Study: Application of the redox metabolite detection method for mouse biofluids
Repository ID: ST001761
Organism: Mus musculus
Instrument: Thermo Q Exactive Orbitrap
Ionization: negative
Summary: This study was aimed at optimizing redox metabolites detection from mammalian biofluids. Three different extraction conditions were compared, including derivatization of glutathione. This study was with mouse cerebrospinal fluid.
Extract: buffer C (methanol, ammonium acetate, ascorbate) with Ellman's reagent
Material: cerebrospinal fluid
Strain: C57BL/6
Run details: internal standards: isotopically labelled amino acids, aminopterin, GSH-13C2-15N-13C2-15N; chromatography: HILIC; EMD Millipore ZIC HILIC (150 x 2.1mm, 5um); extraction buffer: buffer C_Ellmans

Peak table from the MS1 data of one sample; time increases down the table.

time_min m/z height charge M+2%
8.17 216.993 7.6e4 - -
8.17 293.049 6.1e4 - -
8.17 190.984 6.0e4 - -
8.17 564.953 4.2e4 - -
8.17 281.470 4.1e4 - -
8.17 150.002 3.7e4 - -
8.17 315.057 3.7e4 - -
8.17 369.013 3.7e4 - -
8.17 506.981 3.1e4 - -
8.19 250.981 1.1e5 - -
8.19 204.981 1.0e5 - -
8.19 156.967 8.6e4 - -
8.19 205.485 6.5e4 - -
8.19 273.976 3.8e4 - -
8.19 274.972 3.5e4 - -
8.22 182.988 7.9e4 - -
8.22 145.022 5.0e4 - -
8.22 227.480 4.3e4 - -
8.22 261.996 3.7e4 - -
8.22 261.980 3.5e4 - -
8.22 182.487 3.2e4 - -
8.24 144.006 9.5e4 - -
8.27 134.865 1.2e5 - -
8.27 291.036 1.1e5 - -
8.27 319.031 6.1e4 - -
8.27 217.048 3.6e4 - -
8.27 93.019 3.5e4 - -
8.29 202.973 4.6e4 - -
8.29 247.994 3.4e4 - -
8.32 179.989 3.6e4 - -
8.32 395.000 3.3e4 - -
8.32 96.985 3.2e4 - -
8.32 139.023 3.1e4 - -
8.34 151.004 2.4e5 - -
8.34 88.004 1.8e5 - -
8.34 110.025 1.8e5 - -
8.34 335.017 6.5e4 - -
8.34 88.040 4.8e4 - -
8.34 170.028 3.9e4 - -
8.34 172.143 3.8e4 - -
8.34 169.087 3.6e4 - -
8.34 232.925 3.3e4 - -
8.34 114.936 3.3e4 - -
8.37 181.072 2.6e5 - -
8.37 197.996 5.5e4 - -
8.37 100.040 4.6e4 - -
8.37 93.001 4.0e4 - -
8.37 185.118 3.5e4 - -
8.37 252.994 3.3e4 - -
8.37 251.017 3.1e4 - -
8.39 337.041 1.7e5 - -
8.39 533.974 7.3e4 1 -
8.39 198.986 6.0e4 - -
8.39 423.039 5.3e4 - -
8.39 198.954 5.0e4 - -
8.39 103.999 4.5e4 - -
8.39 134.047 4.4e4 - -
8.39 156.943 3.9e4 - -
8.39 154.947 3.7e4 - -
8.39 281.470 3.6e4 - -
8.41 297.883 1.5e5 - -
8.42 290.990 9.8e4 - -
8.42 114.020 6.8e4 - -
8.42 229.959 6.5e4 - -
8.42 197.977 5.3e4 - -
8.42 281.028 4.3e4 - -
8.42 122.968 4.2e4 - -
8.42 166.015 3.2e4 - -
8.44 99.009 5.6e5 - -
8.44 136.040 7.5e4 - -
8.44 144.111 6.5e4 - -
8.47 275.013 7.8e4 - -
8.47 98.025 6.2e4 - -
8.47 212.018 4.8e4 - -
8.47 152.007 4.0e4 - -
8.47 185.013 3.7e4 - -
8.47 299.880 3.4e4 - -
8.49 303.465 1.6e5 - -
8.49 152.981 1.3e5 - -
8.49 175.044 4.9e4 - -
8.49 383.976 3.7e4 - -
8.49 107.050 3.4e4 - -
8.49 290.088 3.4e4 - -
8.49 113.061 3.3e4 - -
8.52 93.035 1.6e5 - -
8.52 192.973 3.7e4 - -
8.52 91.040 3.5e4 - -
8.52 220.147 3.4e4 - -
8.52 173.082 3.4e4 - -
8.54 387.018 3.6e4 - -
8.54 790.942 6.1e5 - -
8.54 426.937 4.4e5 1 15
8.54 151.004 4.1e5 - -
8.54 607.939 2.5e5 1 12
8.54 295.885 2.1e5 1 -
8.54 259.984 2.0e5 - -
8.54 260.993 1.5e5 1 -
8.54 563.949 1.5e5 - -
8.54 123.009 1.4e5 - -
8.54 416.947 1.3e5 1 -
8.54 364.991 1.1e5 - -
8.54 586.993 9.2e4 - -
8.54 259.977 8.9e4 - -
8.54 229.987 8.4e4 - -
8.54 332.063 7.9e4 - -
8.54 276.987 6.9e4 - -
8.54 584.978 5.5e4 - -
8.54 305.052 5.5e4 - -
8.54 390.982 4.0e4 - -
8.54 197.995 4.0e4 - -
8.54 125.900 3.9e4 - -
8.54 74.994 3.6e4 - -
8.54 134.047 3.6e4 - -
8.54 531.944 3.2e4 - -
8.54 160.025 3.2e4 - -
8.57 168.013 3.7e5 - -
8.57 166.999 3.4e5 1 -
8.57 212.002 8.6e4 - -
8.57 343.029 6.3e4 - -
8.57 125.024 4.8e4 - -
8.57 100.004 4.3e4 - -
8.57 159.066 3.8e4 - -
8.57 320.965 3.8e4 - -
8.57 103.040 3.2e4 - -
8.57 229.000 3.2e4 - -
8.59 100.986 1.7e5 - -
8.59 213.002 6.9e4 - -
8.59 113.061 3.5e4 - -
8.59 141.002 3.4e4 - -
8.59 93.019 3.3e4 - -
8.62 347.026 1.2e5 - -
8.62 123.009 9.8e4 - -
8.62 194.991 6.1e4 - -
8.62 380.009 3.7e4 - -
8.62 164.981 3.3e4 - -
8.62 127.076 3.2e4 - -
8.64 448.020 3.4e4 - -
8.65 119.035 2.2e5 - -
8.65 172.958 1.2e5 - -
8.65 255.992 1.1e5 - -
8.65 380.048 9.6e4 1 -
8.65 321.047 7.6e4 - -
8.65 199.991 6.8e4 - -
8.65 151.994 6.3e4 - -
8.65 381.032 4.7e4 - -
8.65 188.020 4.4e4 - -
8.65 197.979 3.7e4 - -
8.65 475.057 3.5e4 - -
8.65 396.096 3.4e4 - -
8.67 99.009 6.4e5 1 -
8.67 308.099 4.3e5 1 -
8.67 215.033 3.2e5 - -
8.67 382.985 1.3e5 - -
8.67 217.030 9.9e4 - -
8.67 384.051 7.4e4 - -
8.67 332.062 6.9e4 1 -
8.67 197.977 5.7e4 - -
8.67 382.080 4.7e4 - -
8.67 405.968 4.6e4 - -
8.67 219.969 4.0e4 - -
8.67 131.024 3.8e4 - -
8.67 149.034 3.7e4 - -
8.67 323.079 3.6e4 - -
8.70 254.015 1.8e5 - -
8.70 401.058 1.6e5 1 -
8.70 367.106 1.2e5 1 -
8.70 141.002 4.1e4 - -
8.70 142.009 3.2e4 - -
8.70 100.988 3.2e4 - -
8.70 178.095 3.1e4 - -
8.72 354.093 3.2e4 - -
8.72 179.056 2.4e5 - -
8.72 143.035 1.2e5 - -
8.72 187.022 7.4e4 - -
8.72 317.049 4.2e4 - -
8.72 153.017 4.2e4 - -
8.72 364.069 3.8e4 - -
8.72 653.160 3.5e4 - -
8.74 383.047 4.8e5 - -
8.74 276.987 1.4e5 - -
8.74 586.993 8.5e4 - -
8.74 461.131 8.0e4 1 -
8.74 352.094 6.7e4 - -
8.74 303.975 6.0e4 - -
8.75 169.992 6.1e5 - -
8.75 138.986 5.5e5 - -
8.75 229.987 3.0e5 - -
8.75 142.999 2.7e5 - -
8.75 260.993 2.7e5 - -
8.75 353.090 2.6e5 - -
8.75 155.000 2.3e5 - -
8.75 321.985 2.3e5 - -
8.75 155.993 2.2e5 - -
8.75 195.051 2.0e5 - -
8.75 364.991 1.5e5 - -
8.75 350.976 1.5e5 - -
8.75 118.051 1.5e5 - -
8.75 127.999 1.5e5 - -
8.75 184.991 1.4e5 - -
8.75 416.947 1.2e5 1 25
8.75 357.068 1.2e5 1 -
8.75 378.073 9.8e4 - -
8.75 397.080 9.1e4 - -
8.75 277.996 9.1e4 - -
8.75 283.030 9.0e4 - -
8.75 339.074 8.7e4 - -
8.75 275.013 8.5e4 - -
8.75 362.993 8.3e4 - -
8.75 108.004 7.9e4 - -
8.75 275.979 7.5e4 - -
8.75 269.014 7.4e4 - -
8.75 130.999 7.2e4 - -
8.75 409.044 6.9e4 - -
8.75 365.975 6.5e4 - -
8.75 398.956 6.4e4 - -
8.75 261.980 5.9e4 - -
8.75 353.073 5.7e4 - -
8.75 201.040 5.3e4 - -
8.75 531.943 5.2e4 - -
8.75 141.017 5.0e4 - -
8.75 273.976 4.6e4 - -
8.75 381.971 4.5e4 - -
8.75 169.087 4.3e4 - -
8.75 343.968 4.1e4 - -
8.75 236.005 4.0e4 - -
8.75 631.177 3.7e4 - -
8.75 164.057 3.6e4 - -
8.75 124.994 3.5e4 - -
8.75 410.960 3.5e4 - -
8.75 145.123 3.5e4 - -
8.75 193.008 3.4e4 - -
8.75 381.050 3.4e4 - -
8.75 241.145 3.3e4 - -
8.75 74.994 3.3e4 - -
8.77 408.059 8.6e4 - -
8.77 249.025 5.8e4 - -
8.77 382.063 4.8e4 - -
8.77 339.996 3.7e4 - -
8.77 71.014 3.8e5 - -
8.77 379.069 3.7e5 1 -
8.77 365.054 2.8e5 1 -
8.77 154.062 1.8e5 - -
8.77 206.031 1.8e5 - -
8.77 151.040 1.8e5 - -
8.77 90.971 1.3e5 - -
8.77 458.902 1.0e5 - -
8.77 332.062 9.4e4 - -
8.77 123.061 6.6e4 - -
8.77 364.057 5.6e4 - -
8.77 144.030 5.4e4 - -
8.77 187.061 4.9e4 - -
8.77 302.052 4.8e4 - -
8.77 361.040 4.4e4 - -
8.77 227.071 3.7e4 - -
8.77 198.004 3.4e4 - -
8.77 383.064 3.2e4 - -
8.77 94.993 3.2e4 - -
8.80 163.073 2.5e5 - -
8.80 263.002 3.2e4 - -
8.82 341.073 2.2e5 1 -
8.82 349.042 1.3e5 - -
8.82 363.056 7.0e4 - -
8.82 118.041 6.3e4 - -
8.82 298.047 3.4e4 - -
8.85 192.023 5.4e5 - -
8.85 119.035 5.3e5 - -
8.85 349.059 5.1e5 1 -
8.85 353.993 1.7e5 1 -
8.85 327.034 1.7e5 1 -
8.85 96.977 1.3e5 - -
8.85 348.063 1.3e5 - -
8.85 395.021 1.1e5 - -
8.85 371.024 1.0e5 - -
8.85 615.183 9.3e4 1 -
8.85 560.019 6.8e4 - -
8.85 185.155 6.3e4 - -
8.85 362.078 6.1e4 - -
8.85 175.050 5.6e4 - -
8.85 409.008 5.0e4 - -
8.85 356.976 5.0e4 - -
8.85 109.041 4.7e4 - -
8.85 366.068 4.1e4 - -
8.85 345.044 3.8e4 - -
8.85 375.026 3.7e4 - -
8.87 321.985 5.2e4 - -
8.87 323.062 3.5e4 - -
8.87 143.108 6.2e5 - -
8.87 165.019 2.5e5 - -
8.87 363.074 2.1e5 1 -
8.87 389.034 1.8e5 - -
8.87 396.971 1.4e5 - -
8.87 587.049 9.2e4 1 -
8.87 390.037 8.2e4 - -
8.87 210.034 7.1e4 - -
8.87 428.933 7.0e4 - -
8.87 278.002 6.8e4 - -
8.87 366.040 5.2e4 - -
8.87 394.064 3.7e4 - -
8.87 319.048 3.6e4 - -
8.87 224.083 3.6e4 - -
8.89 278.998 2.3e5 - -
8.90 372.031 4.7e5 - -
8.90 88.040 1.4e5 - -
8.90 235.170 1.1e5 - -
8.90 392.065 9.2e4 - -
8.90 592.980 7.8e4 - -
8.90 334.076 6.4e4 - -
8.90 377.042 5.4e4 - -
8.90 408.047 4.6e4 - -
8.90 234.158 4.4e4 - -
8.90 379.007 4.1e4 - -
8.90 380.028 4.1e4 - -
8.90 459.327 3.8e4 - -
8.90 340.203 3.6e4 - -
8.90 581.031 3.5e4 - -
8.90 395.053 3.3e4 - -
8.90 442.183 3.3e4 - -
8.92 228.205 7.5e4 - -
8.92 305.052 7.2e4 - -
8.92 599.028 6.2e4 - -
8.92 460.900 5.8e4 - -
8.94 614.964 3.5e4 - -
8.94 189.004 5.9e5 - -
8.94 197.007 5.8e5 - -
8.94 201.021 3.3e5 - -
8.94 276.987 2.2e5 - -
8.94 260.993 2.0e5 - -
8.94 182.009 1.9e5 - -
8.94 357.028 1.7e5 - -
8.94 364.991 1.7e5 - -
8.94 286.919 1.6e5 - -
8.94 262.018 1.2e5 - -
8.94 416.947 1.2e5 - -
8.94 229.986 1.0e5 - -
8.94 407.045 1.0e5 - -
8.94 390.049 9.5e4 - -
8.94 351.080 9.2e4 - -
8.94 350.976 8.6e4 - -
8.94 560.018 7.4e4 - -
8.97 175.049 6.1e5 - -
8.97 365.037 4.4e5 - -
8.97 501.216 3.6e5 - -
8.97 572.058 2.4e5 - -
8.97 277.944 2.3e5 - -
8.97 391.033 2.0e5 - -
8.97 539.024 1.7e5 - -
8.97 297.153 1.5e5 - -
8.97 362.051 1.3e5 - -
8.97 339.960 1.2e5 - -
8.97 374.054 1.2e5 - -
8.97 239.059 1.2e5 - -
8.97 579.040 1.1e5 - -
8.97 390.037 1.1e5 - -
8.97 390.999 9.4e4 - -
8.97 382.985 9.3e4 - -
8.99 241.217 1.6e5 - -
8.99 563.985 1.3e5 - -
8.99 542.064 1.0e5 - -
9.01 488.204 3.2e4 - -
9.02 121.030 3.3e5 - -
9.02 570.046 1.7e5 - -
9.02 543.060 1.6e5 - -
9.02 72.993 1.6e5 - -
9.02 297.883 1.4e5 - -
9.04 354.065 1.4e5 - -
9.07 257.981 5.0e5 - -
9.07 437.020 4.7e5 - -
9.07 234.992 4.2e5 - -
9.07 392.052 3.1e5 - -
9.07 375.014 2.5e5 - -
9.07 557.058 2.2e5 - -
9.07 391.033 2.1e5 - -
9.07 572.001 2.1e5 - -
9.07 259.984 1.8e5 - -
9.07 308.981 1.8e5 - -
9.07 569.032 1.4e5 - -
9.09 131.035 4.2e5 - -
9.09 549.058 3.7e5 - -
9.09 157.014 3.3e5 - -
9.09 389.014 3.3e5 - -
9.09 256.236 2.5e5 - -
9.09 373.028 2.4e5 - -
9.09 587.029 1.8e5 - -
9.09 469.212 1.6e5 - -
9.11 351.040 5.2e4 - -
9.12 88.012 2.8e5 - -
9.12 515.232 2.6e5 - -
9.12 534.958 1.8e5 - -
9.12 452.979 1.7e5 - -
9.14 83.014 4.3e5 - -
9.14 300.040 4.1e5 - -
9.14 441.180 2.4e5 - -
9.14 434.969 1.4e5 - -
9.16 276.987 5.6e4 - -
9.16 520.035 3.5e4 - -
9.17 73.029 4.8e5 - -
9.17 259.977 3.6e5 - -
9.17 487.201 3.3e5 - -
9.17 350.050 3.0e5 - -
9.17 260.993 2.9e5 - -
